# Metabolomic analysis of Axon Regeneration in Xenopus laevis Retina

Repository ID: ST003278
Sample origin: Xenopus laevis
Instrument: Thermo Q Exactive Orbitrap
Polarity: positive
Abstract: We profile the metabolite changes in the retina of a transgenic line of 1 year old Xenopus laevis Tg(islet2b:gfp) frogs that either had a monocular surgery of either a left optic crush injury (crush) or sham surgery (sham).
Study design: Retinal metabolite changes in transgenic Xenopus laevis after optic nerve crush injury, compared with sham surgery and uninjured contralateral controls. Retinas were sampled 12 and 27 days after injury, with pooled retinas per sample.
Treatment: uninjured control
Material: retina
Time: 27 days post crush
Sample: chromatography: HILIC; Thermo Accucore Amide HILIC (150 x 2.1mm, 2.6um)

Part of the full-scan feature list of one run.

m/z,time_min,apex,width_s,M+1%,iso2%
104.1072,2.31,2.1e8,4,5,-
332.3302,2.31,4.8e7,4,25,3
74.0970,2.31,4.1e7,4,4,-
105.0425,2.31,4.0e7,4,4,-
102.0916,2.31,3.6e7,5,4,-
304.2990,2.31,3.6e7,4,21,2
256.2992,2.31,2.5e7,4,19,2
83.0608,2.31,2.3e7,4,3,-
298.3097,2.31,2.2e7,4,16,-
146.1173,2.31,1.9e7,4,8,-
360.3614,2.31,1.4e7,4,22,4
88.1125,2.31,1.3e7,4,-,-
279.0926,2.31,1.2e7,4,18,-
316.2110,2.31,1.1e7,4,16,-
113.1074,2.31,8.8e6,3,7,-
167.1539,2.31,8.1e6,4,7,-
300.3253,2.31,7.6e6,4,16,-
205.0790,2.31,6.3e6,4,11,4
263.0882,2.31,5.8e6,4,22,-
87.1002,2.31,5.8e6,4,-,-
318.2914,2.31,5.6e6,4,18,27
344.2270,2.31,5.5e6,4,12,-
282.3148,2.31,5.2e6,4,27,21
87.0921,2.31,5.1e6,4,-,-
300.2009,2.31,5.0e6,4,12,-
353.1444,2.31,4.9e6,4,22,-
305.1562,2.31,4.7e6,4,12,-
233.2006,2.31,4.5e6,4,18,-
324.1503,2.31,4.4e6,4,16,-
532.3831,2.31,4.3e6,4,25,-
388.2530,2.31,4.2e6,5,24,-
261.1302,2.31,4.0e6,4,13,-
352.1815,2.31,3.8e6,5,23,-
326.3773,2.31,3.8e6,4,27,-
432.2793,2.31,3.7e6,4,21,-
620.4352,2.31,3.5e6,4,22,2
576.4091,2.31,3.4e6,4,33,-
346.3095,2.31,3.4e6,4,24,-
476.3053,2.31,3.3e6,4,19,-
256.1748,2.31,3.3e6,4,10,-
566.3440,2.31,3.3e6,4,32,25
95.0607,2.31,3.2e6,4,-,-
349.1823,2.31,3.0e6,4,14,-
610.3701,2.31,2.9e6,4,35,30
217.1042,2.31,2.8e6,4,-,-
125.1073,2.31,2.8e6,4,9,-
488.3569,2.31,2.7e6,4,31,-
654.3963,2.31,2.6e6,4,22,11
118.1227,2.31,2.6e6,4,-,-
365.1563,2.31,2.5e6,4,24,-
132.1017,2.31,2.5e6,4,-,-
277.1134,2.31,2.4e6,4,16,-
203.1750,2.31,2.4e6,4,-,-
664.4614,2.31,2.3e6,4,30,-
337.2397,2.35,3.0e6,5,8,-
284.3307,2.42,4.3e8,3,20,2
332.3306,2.42,1.1e8,3,25,3
304.2994,2.42,5.6e7,3,22,2
256.2995,2.42,4.1e7,3,16,2
105.0426,2.42,3.6e7,3,4,-
298.3100,2.42,3.1e7,3,18,2
360.3618,2.42,3.0e7,3,26,3
279.0930,2.42,2.6e7,3,20,-
83.0609,2.42,1.8e7,3,4,-
337.2401,2.42,1.8e7,3,10,-
88.1126,2.42,1.5e7,3,5,-
167.1541,2.42,1.5e7,3,9,-
105.1106,2.42,1.4e7,3,-,-
316.2114,2.42,1.3e7,3,18,-
300.3256,2.42,1.2e7,3,19,-
263.0885,2.42,9.2e6,3,21,-
79.9903,2.42,8.9e6,3,-,-
282.3152,2.42,8.0e6,3,18,-
300.2013,2.42,7.9e6,3,13,-
305.1566,2.42,7.6e6,3,16,-
352.1819,2.42,7.5e6,3,24,-
217.1045,2.42,7.4e6,3,9,-
318.2917,2.42,7.3e6,3,23,32
344.2274,2.42,7.3e6,3,14,-
233.2010,2.42,7.1e6,3,16,-
261.1305,2.42,6.7e6,3,11,-
388.2534,2.42,6.6e6,3,15,-
324.1507,2.42,6.5e6,3,20,-
353.1448,2.42,6.4e6,3,27,-
87.1003,2.42,6.4e6,3,-,-
125.1074,2.42,5.9e6,3,7,-
118.1228,2.42,5.8e6,3,-,-
132.1019,2.42,5.8e6,3,-,-
326.3776,2.42,5.5e6,3,24,-
346.3099,2.42,5.5e6,3,22,-
118.0864,2.42,5.2e6,3,-,-
180.0588,2.42,4.7e6,3,-,-
432.2797,2.42,4.5e6,3,20,-
273.1669,2.42,4.1e6,3,-,-
277.1137,2.42,4.0e6,3,22,-
349.1828,2.42,4.0e6,3,13,-
228.2684,2.42,3.9e6,3,16,-
532.3836,2.42,3.8e6,3,33,-
337.1459,2.42,3.4e6,3,24,-
576.4098,2.42,3.4e6,3,33,-
133.0760,2.42,3.4e6,3,-,-
203.1753,2.42,3.4e6,3,-,-
620.4360,2.42,3.4e6,3,38,-
141.1385,2.42,3.3e6,3,-,-
147.1208,2.42,3.2e6,3,-,-
566.3446,2.42,3.2e6,3,35,23
139.1229,2.42,3.1e6,3,-,-
488.3573,2.42,3.1e6,3,26,-
365.1567,2.42,3.1e6,3,14,-
155.1444,2.42,3.1e6,3,-,-
610.3708,2.42,3.1e6,3,31,28
476.3059,2.42,3.1e6,3,21,-
342.3362,2.42,3.0e6,3,-,-
318.2787,2.42,2.9e6,3,27,-
160.1331,2.42,2.7e6,3,-,-
144.9820,2.42,2.7e6,3,-,-
321.1305,2.42,2.5e6,3,20,-
409.1828,2.42,2.5e6,3,15,-
520.3320,2.42,2.5e6,3,26,-
116.1072,2.42,2.5e6,3,-,-
95.0608,2.42,2.5e6,3,-,-
132.0032,2.42,2.4e6,3,-,-
314.3048,2.42,2.4e6,3,22,-
198.0975,2.42,2.3e6,3,-,-
393.2088,2.42,2.3e6,3,16,-
664.4621,2.42,2.3e6,3,39,-
104.1072,2.49,4.9e7,5,-,-
113.1074,2.49,3.2e6,4,-,-
284.3303,2.65,7.2e7,4,21,2
332.3301,2.65,2.2e7,4,24,3
304.2989,2.65,1.1e7,4,22,2
337.2395,2.65,1.1e7,4,10,1
104.1072,2.65,1.0e7,3,5,-
256.2991,2.65,6.2e6,4,15,1
86.0968,2.65,5.9e6,4,5,-
316.2109,2.65,5.3e6,4,15,-
360.3613,2.65,4.9e6,4,26,4
298.3095,2.65,4.7e6,4,22,-
279.0925,2.65,4.3e6,4,20,-
146.1172,2.65,3.1e6,4,9,-
337.2396,2.72,5.9e6,4,10,-
74.0970,2.72,4.6e6,3,-,-
137.0455,2.72,4.0e6,4,-,-
316.2110,2.72,3.4e6,4,17,-
104.1072,2.72,3.1e6,4,-,-
298.3096,2.72,3.1e6,4,-,-
360.3613,2.72,2.8e6,4,28,-
279.0926,2.72,2.4e6,4,19,-
74.0969,2.77,2.4e6,5,-,-
337.2394,2.82,3.8e6,4,9,-
316.2108,2.82,2.6e6,4,18,-
104.1071,2.87,8.2e6,4,-,-
86.0968,2.87,3.5e6,6,5,-
86.0968,2.94,9.6e6,3,5,-
74.0970,2.94,4.5e6,3,-,-
105.0425,2.94,3.5e6,3,-,-
74.0970,2.96,7.4e6,6,-,-
284.3306,3.01,1.8e8,4,21,2
86.0969,3.01,3.2e7,4,5,-
332.3304,3.01,3.0e7,4,25,2
137.0456,3.01,2.7e7,4,5,-
304.2992,3.01,2.4e7,4,22,2
74.0970,3.01,2.1e7,4,4,-
256.2993,3.01,1.8e7,4,19,2
102.0917,3.01,1.3e7,4,4,-
298.3099,3.01,1.3e7,4,18,2
146.1174,3.01,9.6e6,4,6,-
83.0609,3.01,8.6e6,4,4,-
182.1034,3.01,8.0e6,4,7,-
105.0426,3.01,6.5e6,4,4,-
360.3617,3.01,6.2e6,4,26,4
300.3255,3.01,5.4e6,4,22,-
113.1075,3.01,5.3e6,4,6,-
279.0928,3.01,4.8e6,4,17,-
337.2399,3.01,4.7e6,4,-,-
88.1125,3.01,4.2e6,4,-,-
166.0721,3.01,4.0e6,4,7,-
318.2916,3.01,3.9e6,4,18,31
167.1541,3.01,3.8e6,4,9,-
233.2008,3.01,3.6e6,4,15,-
105.1106,3.01,3.4e6,4,-,-
316.2113,3.01,3.4e6,4,17,-
154.0721,3.01,3.4e6,4,5,-
346.3098,3.01,2.6e6,4,25,-
282.3151,3.01,2.4e6,4,20,17
166.0720,3.19,2.8e6,5,6,-
284.3303,3.22,5.3e7,5,20,2
332.3302,3.22,7.7e6,5,24,-
86.0968,3.22,7.1e6,4,5,-
304.2990,3.22,6.2e6,5,-,-
74.0970,3.22,4.9e6,7,-,-
256.2991,3.22,4.8e6,5,18,1
298.3096,3.22,3.9e6,5,19,2
83.0608,3.22,3.2e6,4,5,-
105.0425,3.22,3.1e6,4,-,-
102.0915,3.22,2.6e6,4,5,-
137.0456,3.33,4.2e6,6,5,-
74.0970,3.36,6.8e6,5,5,-
100.1124,3.36,2.7e6,4,6,-
102.0916,3.36,2.6e6,4,-,-
105.0425,3.36,2.5e6,4,-,-
74.0969,3.47,3.3e6,7,-,-
74.0970,3.55,3.9e6,3,-,-
100.1123,3.55,2.5e6,4,-,-
284.3305,3.62,1.4e7,4,20,2
526.2914,3.62,4.3e6,13,30,5
74.0970,3.64,3.6e6,5,-,-
100.1123,3.73,3.2e6,5,7,-
104.1072,3.73,2.9e6,3,5,-
83.0608,3.73,2.6e6,5,-,-
301.2841,3.73,2.3e6,5,18,1
74.0969,3.76,2.3e6,6,-,-
102.1280,3.90,6.6e6,5,-,-
74.0970,3.90,4.4e6,6,-,-
104.1072,3.90,2.5e6,4,5,-
102.1279,3.99,7.9e6,8,0,-
83.0608,3.99,4.4e6,5,4,-
74.0969,3.99,4.4e6,6,7,-
568.3383,4.01,1.1e7,12,32,5
74.0970,4.01,7.3e6,3,4,-
522.3541,4.01,4.7e6,12,28,5
100.1123,4.01,4.3e6,6,6,-
83.0608,4.01,4.1e6,13,5,-
496.3384,4.01,3.2e6,10,27,4
494.3228,4.01,3.1e6,10,26,3
83.0609,4.08,3.4e6,4,-,-
113.1075,4.15,4.9e6,4,-,-
100.1124,4.15,2.9e6,8,-,-
83.0609,4.16,7.3e6,4,-,-
74.0970,4.16,6.5e6,3,0,-
284.3306,4.16,5.8e6,6,20,2
152.0565,4.16,4.6e6,6,6,-
522.3543,4.16,3.3e6,9,-,-
496.3386,4.16,2.3e6,9,25,4
74.0971,4.18,2.3e7,5,0,-
102.1281,4.18,2.0e7,7,0,-
202.1798,4.18,6.6e6,4,-,-
86.0969,4.18,3.5e6,4,5,-
102.0917,4.18,3.5e6,4,4,-
81.0452,4.18,3.2e6,7,-,-
83.0608,4.20,1.7e7,4,-,-
83.0607,4.22,1.9e7,3,0,-
83.0607,4.23,2.4e7,5,0,-
123.0790,4.25,2.7e6,7,-,-
83.0608,4.27,4.7e7,4,0,-
210.1330,4.29,1.0e7,5,-,-
83.0607,4.30,5.6e7,3,-,-
113.1074,4.30,5.2e6,12,-,-
570.2810,4.30,3.0e6,20,32,-
102.1279,4.32,8.9e6,24,-,-
95.0606,4.32,7.8e6,5,-,-
74.0969,4.36,1.4e7,13,-,-
118.1226,4.36,6.7e6,10,-,-
123.0790,4.37,3.7e6,12,-,-
83.0608,4.41,7.4e7,12,-,-
118.1226,4.41,8.6e6,9,6,-
568.3381,4.41,8.6e6,16,32,5
202.1796,4.41,7.5e6,18,11,-
526.2913,4.41,3.1e6,16,29,5
210.1330,4.43,2.3e7,14,8,1
113.1073,4.43,7.8e6,13,6,-
284.3302,4.43,5.2e6,15,20,2
83.0608,4.46,7.9e7,4,0,-
81.0451,4.46,1.2e7,15,-,-
95.0606,4.46,9.2e6,9,-,-
88.0760,4.46,3.3e6,12,5,-
100.1123,4.46,3.2e6,31,-,-
83.0608,4.48,8.0e7,4,0,-
82.0530,4.48,4.7e6,27,4,13
84.0641,4.48,3.3e6,38,-,-
97.0399,4.48,2.7e6,38,4,-
74.0969,4.50,2.1e7,13,-,-
83.0607,4.51,7.3e7,6,0,-
81.0451,4.51,1.1e7,4,4,1
118.1226,4.53,5.7e6,14,-,-
81.0451,4.55,1.1e7,5,4,1
88.0760,4.55,2.6e6,5,-,-
104.1071,4.57,4.0e6,4,-,-
83.0607,4.58,7.0e7,4,-,-
74.0969,4.58,2.1e7,6,-,-
102.1279,4.60,3.7e6,6,-,-
104.1071,4.62,4.8e7,5,-,-
95.0606,4.62,8.3e6,19,6,-
74.0969,4.65,2.5e7,4,3,-
166.0858,4.65,2.7e6,4,12,-
83.0608,4.67,6.7e7,8,-,-
74.0969,4.69,2.9e7,4,2,-
104.1071,4.71,8.8e7,4,12,-
74.0969,4.74,1.8e7,6,4,-
102.0551,4.74,3.7e6,34,4,-
104.1071,4.78,2.9e8,5,4,-
104.1071,4.79,2.9e8,6,6,-
104.1071,4.81,3.7e8,5,4,-
74.0970,4.81,1.9e7,6,-,-
82.0530,4.81,2.7e6,16,-,-
83.0607,4.83,6.4e7,4,-,-
104.1071,4.84,2.2e8,4,3,-
83.0608,4.86,5.4e7,3,-,-
74.0970,4.88,1.1e7,4,-,-
74.0969,4.91,1.2e7,3,0,-
83.0608,4.93,1.9e7,5,1,-
138.1218,4.93,2.7e6,5,9,1
104.1072,4.95,4.5e8,4,0,-
74.0970,4.95,3.8e7,5,0,-
105.1105,4.95,2.4e7,4,-,-
284.3306,4.95,4.7e6,4,20,2
106.0864,4.95,2.3e6,15,3,-
104.1071,4.98,9.2e7,4,1,-
83.0608,4.98,1.8e7,4,2,-
81.0452,4.98,2.7e6,5,-,-
102.1280,4.98,2.4e6,8,-,-
74.0970,5.00,8.0e6,4,-,-
104.1071,5.05,4.5e7,6,-,-
104.1072,5.09,4.7e7,4,-,-
74.0970,5.09,7.9e6,5,-,-
105.0425,5.09,2.4e6,5,-,-
104.1072,5.14,1.2e8,6,5,-
74.0970,5.14,1.6e7,6,-,-
79.9901,5.16,5.6e6,4,-,-
104.1072,5.21,1.2e8,5,0,-
74.0970,5.21,2.2e7,4,0,-
105.0425,5.21,1.2e7,4,5,-
105.1105,5.21,6.7e6,5,2,-
138.1218,5.21,6.3e6,4,3,-
284.3305,5.21,5.7e6,4,19,2
79.9902,5.21,5.4e6,5,2,10
113.1075,5.21,2.3e6,3,8,-
105.0425,5.25,2.3e6,4,-,-
104.1072,5.28,4.3e7,5,-,-
105.0425,5.28,7.3e6,4,0,-
74.0970,5.28,7.3e6,4,-,-
104.1072,5.33,7.0e6,7,-,-
104.1071,5.39,6.6e6,4,-,-
105.0424,5.40,2.8e6,10,-,-
104.1072,5.47,2.4e6,7,-,-
104.1071,8.56,3.2e6,6,5,-
104.1072,11.91,3.1e6,5,0,-
104.1072,12.14,2.4e6,5,5,-
104.1072,12.30,2.7e6,5,-,-
104.1072,12.45,4.3e6,6,0,-
104.1072,12.63,4.5e6,4,-,-
104.1072,12.66,4.6e6,5,-,-
104.1072,12.70,6.3e6,4,-,-
104.1072,12.75,1.1e7,4,0,-
74.0970,12.75,4.3e6,5,4,-
284.3304,12.75,2.8e6,7,19,2
104.1073,12.85,3.3e7,3,0,-
74.0970,12.85,1.1e7,4,5,-
284.3305,12.85,6.3e6,8,20,2
102.0916,12.85,4.9e6,5,5,1
104.1072,12.87,1.3e7,6,0,-
105.0425,12.91,5.1e6,4,4,-
74.0970,13.01,5.1e7,3,4,-
284.3305,13.01,3.7e7,4,20,2
105.0425,13.01,1.9e7,6,4,-
105.1105,13.01,7.6e6,4,2,-
83.0609,13.01,7.0e6,3,-,-
88.1125,13.01,6.9e6,3,5,-
332.3304,13.01,5.4e6,4,23,3
352.1817,13.01,5.1e6,4,22,2
113.1075,13.01,4.7e6,4,6,-
279.0927,13.01,4.5e6,4,19,-
298.3098,13.01,4.2e6,4,18,-
304.2992,13.01,4.2e6,4,21,-
102.1280,13.01,4.1e6,3,7,7
256.2993,13.01,4.0e6,4,18,-
282.3149,13.01,3.6e6,4,20,7
273.1666,13.01,3.1e6,4,12,-
324.1504,13.01,3.0e6,4,20,-
146.1173,13.01,2.8e6,4,6,3
167.1540,13.01,2.8e6,4,12,11
79.9902,13.01,2.8e6,3,-,-
104.1072,13.10,8.0e7,5,5,-
284.3305,13.10,1.4e7,4,21,2
102.1280,13.10,2.5e6,4,6,-
104.1071,13.24,2.3e6,6,0,1
104.1072,13.32,4.3e6,3,-,-
104.1072,13.38,1.1e7,3,12,-
104.1071,13.39,2.6e7,4,5,-
74.0969,13.39,7.5e6,3,4,-
284.3303,13.39,6.5e6,4,20,2
86.0968,13.39,5.8e6,6,5,-
102.0915,13.39,3.0e6,3,5,-
104.1072,13.53,1.7e7,3,5,-
284.3304,13.55,4.0e6,4,21,2
74.0969,13.55,2.9e6,5,7,-
104.1072,13.64,8.7e6,4,0,-
284.3304,13.74,3.1e6,5,21,2
74.0970,13.74,2.9e6,4,4,-
104.1072,13.76,1.4e7,3,0,-
104.1072,13.92,2.9e7,4,0,-
74.0970,13.92,6.1e6,4,4,-
284.3304,13.92,5.9e6,4,20,2
86.0969,13.92,5.9e6,4,5,-
105.0425,13.92,2.6e6,4,4,-
102.0916,13.92,2.4e6,4,5,-
104.1072,14.16,6.2e7,4,3,-
86.0969,14.16,1.5e7,4,5,-
74.0970,14.16,1.2e7,3,5,-
102.0917,14.16,5.4e6,3,5,1
